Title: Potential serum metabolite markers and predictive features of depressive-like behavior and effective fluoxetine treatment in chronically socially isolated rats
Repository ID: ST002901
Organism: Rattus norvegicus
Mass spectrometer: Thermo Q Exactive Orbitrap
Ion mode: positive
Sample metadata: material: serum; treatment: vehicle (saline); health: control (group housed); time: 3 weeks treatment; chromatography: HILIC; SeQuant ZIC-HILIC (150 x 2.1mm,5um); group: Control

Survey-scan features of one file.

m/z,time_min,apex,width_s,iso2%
141.9536,23.05,2.6e4,30,-
196.9908,23.05,2.2e4,17,-
155.9868,23.10,2.4e4,23,-
174.0814,23.10,2.2e4,185,-
75.0916,23.21,1.6e5,23,-
189.0729,23.21,6.8e4,162,-
238.0794,23.21,2.4e4,99,-
89.0707,23.27,6.6e4,577,-
234.9271,23.32,2.5e4,99,-
118.0860,23.49,1.2e6,13,-
100.0721,23.49,5.0e4,86,-
88.0755,23.54,1.1e6,159,-
114.0911,23.54,3.0e5,52,-
88.1118,23.54,1.9e5,604,-
69.0447,23.54,1.1e5,277,-
97.0394,23.54,7.4e4,883,-
83.0800,23.54,4.3e4,33,-
122.0598,23.54,2.6e4,102,-
394.2995,23.54,2.5e4,231,-
193.1430,23.54,2.3e4,86,-
61.0398,23.60,1.3e6,406,-
84.0806,23.60,9.6e5,191,-
64.0159,23.60,8.3e5,63,-
123.0550,23.60,7.1e5,20,-
114.0660,23.60,5.9e5,43,-
130.1588,23.60,5.6e5,188,-
60.0558,23.60,3.7e5,26,-
173.0781,23.60,2.7e5,518,-
141.1131,23.60,2.7e5,36,-
70.0651,23.60,1.4e5,261,-
100.1118,23.60,1.1e5,646,-
101.0725,23.60,2.8e4,63,-
129.1383,23.60,2.7e4,92,-
222.1484,23.60,2.7e4,119,-
104.0704,23.65,2.4e5,105,-
195.9929,23.65,5.4e4,13,-
167.9981,23.65,3.1e4,30,-
354.9305,23.65,2.6e4,33,-
123.0913,23.65,2.5e4,142,-
60.0558,23.82,3.4e5,13,-
